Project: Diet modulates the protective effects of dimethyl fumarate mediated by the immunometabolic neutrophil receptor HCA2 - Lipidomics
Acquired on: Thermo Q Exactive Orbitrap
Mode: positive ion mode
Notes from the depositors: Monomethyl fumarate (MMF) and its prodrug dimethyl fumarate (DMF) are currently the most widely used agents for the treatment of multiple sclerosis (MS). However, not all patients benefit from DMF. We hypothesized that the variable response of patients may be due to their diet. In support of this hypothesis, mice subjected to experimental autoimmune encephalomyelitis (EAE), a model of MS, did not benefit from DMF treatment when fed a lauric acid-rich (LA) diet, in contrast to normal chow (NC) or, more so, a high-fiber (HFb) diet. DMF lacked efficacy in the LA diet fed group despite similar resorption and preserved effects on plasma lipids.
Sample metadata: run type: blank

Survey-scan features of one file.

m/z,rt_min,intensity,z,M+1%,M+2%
1090.809,36.72,2.1e5,-,-,-
1158.796,36.72,2.0e5,-,-,-
981.818,36.72,2.0e5,1,37,-
1342.780,36.72,2.0e5,1,43,-
1314.747,36.72,1.9e5,-,-,-
526.931,36.72,1.9e5,-,-,-
961.842,36.72,1.8e5,-,-,-
743.863,36.72,1.8e5,-,-,-
777.857,36.72,1.8e5,-,-,-
1049.806,36.72,1.8e5,-,-,-
1464.739,36.72,1.8e5,-,-,-
886.846,36.72,1.8e5,-,-,-
1029.829,36.72,1.8e5,-,-,-
482.474,36.72,1.7e5,-,-,-
811.849,36.72,1.7e5,-,-,-
879.838,36.72,1.7e5,-,-,-
750.871,36.72,1.6e5,-,-,-
1410.769,36.72,1.6e5,-,-,-
1063.823,36.72,1.6e5,-,-,-
845.844,36.72,1.6e5,-,-,-
1083.800,36.72,1.5e5,-,-,-
538.538,36.72,1.5e5,-,-,-
818.858,36.72,1.4e5,-,-,-
1532.722,36.72,1.4e5,-,-,-
1097.816,36.72,1.3e5,-,-,-
1382.734,36.72,1.3e5,-,-,-
1478.754,36.72,1.3e5,-,-,-
825.866,36.72,1.3e5,-,-,-
880.885,36.72,1.3e5,-,-,-
709.870,36.72,1.3e5,-,-,-
1125.301,36.72,1.2e5,2,114,-
1219.773,36.72,1.2e5,-,-,-
362.925,36.72,1.1e5,-,-,-
1267.784,36.72,1.1e5,-,-,-
893.855,36.72,1.1e5,-,-,-
859.860,36.72,1.1e5,-,-,-
682.884,36.72,1.1e5,-,-,-
1152.838,36.72,1.1e5,-,-,-
675.876,36.72,1.0e5,-,-,-
1321.756,36.72,9.9e4,-,-,-
1084.849,36.72,9.9e4,-,-,-
940.816,36.72,9.5e4,-,-,-
376.940,36.72,9.4e4,-,-,-
736.854,36.72,9.1e4,-,-,-
1220.825,36.72,8.4e4,-,-,-
948.873,36.72,8.3e4,-,-,-
812.896,36.72,8.1e4,-,-,-
804.835,36.72,8.0e4,-,-,-
744.908,36.72,7.8e4,-,-,-
676.921,36.72,6.7e4,-,-,-
608.934,36.72,6.6e4,-,-,-
1132.808,36.72,6.5e4,-,-,-
1288.804,36.72,5.8e4,-,-,-
1642.707,36.72,4.7e4,-,-,-
1348.749,36.72,4.0e4,-,-,-
1538.720,36.72,3.9e4,-,-,-
1015.812,36.77,1.5e5,-,-,-
1016.859,36.77,1.3e5,1,30,-
1098.805,36.77,8.3e4,-,-,-
1166.793,36.77,8.2e4,-,-,-
1302.768,36.77,6.6e4,-,-,-
1234.779,36.77,6.4e4,-,-,-
1102.801,36.77,4.1e4,-,-,-
540.948,36.77,3.7e4,-,-,-
337.074,36.81,1.3e5,-,-,-
540.889,36.81,1.2e5,-,-,-
556.943,36.81,9.5e4,-,-,-
896.880,36.81,9.1e4,-,-,-
488.955,36.81,8.8e4,-,-,-
624.930,36.81,8.1e4,-,-,-
299.061,36.81,7.4e4,-,-,-
1012.790,36.81,7.3e4,-,-,-
692.917,36.81,7.1e4,-,-,-
828.892,36.81,6.8e4,-,-,-
842.908,36.81,6.4e4,-,-,-
760.905,36.81,6.3e4,-,-,-
964.869,36.81,6.1e4,-,-,-
331.044,36.81,6.0e4,-,-,-
908.863,36.81,5.0e4,-,-,-
976.851,36.81,4.4e4,-,-,-
411.093,36.83,2.3e5,-,-,-
608.877,36.83,1.7e5,-,-,-
822.844,36.83,1.5e5,-,-,-
672.853,36.83,1.5e5,-,-,-
740.840,36.83,1.4e5,-,-,-
808.828,36.83,1.4e5,-,-,-
536.878,36.83,1.4e5,-,-,-
485.112,36.83,1.4e5,1,34,-
890.831,36.83,1.3e5,-,-,-
754.856,36.83,1.3e5,-,-,-
604.865,36.83,1.3e5,-,-,-
622.893,36.83,1.2e5,-,-,-
958.818,36.83,1.1e5,-,-,-
686.869,36.83,1.1e5,-,-,-
371.101,36.83,1.0e5,1,30,-
341.108,36.83,9.1e4,-,-,-
1026.806,36.83,8.9e4,-,-,-
944.803,36.83,8.9e4,-,-,-
472.902,36.83,7.0e4,-,-,-
355.070,36.83,6.4e4,-,-,-
1094.794,36.83,6.2e4,-,-,-
1080.780,36.83,5.7e4,-,-,-
486.918,36.83,4.4e4,-,-,-
445.120,36.83,3.8e4,-,-,-
704.897,36.83,2.2e4,-,-,-
962.831,36.85,9.5e4,-,-,-
894.842,36.85,8.7e4,-,-,-
744.852,36.85,8.6e4,-,-,-
1030.817,36.85,7.8e4,-,-,-
948.817,36.85,7.5e4,-,-,-
676.865,36.85,6.0e4,-,-,-
1152.777,36.85,5.8e4,-,-,-
690.881,36.85,5.5e4,-,-,-
936.830,36.85,3.8e4,1,70,-
854.826,36.85,3.6e4,-,-,-
457.962,36.85,3.6e4,-,-,-
346.010,36.85,3.6e4,-,-,-
868.844,36.85,3.5e4,1,78,-
525.950,36.85,3.1e4,-,-,-
1072.800,36.85,3.0e4,-,-,-
1005.824,36.85,3.0e4,-,-,-
541.877,36.89,5.7e4,-,-,-
495.871,36.89,4.9e4,1,39,-
407.047,36.89,4.3e4,-,-,-
495.907,36.89,4.1e4,-,-,-
569.908,36.89,2.8e4,-,-,-
407.011,36.89,2.7e4,-,-,-
407.012,37.12,2.4e4,-,-,-
407.047,37.50,2.2e4,-,-,-
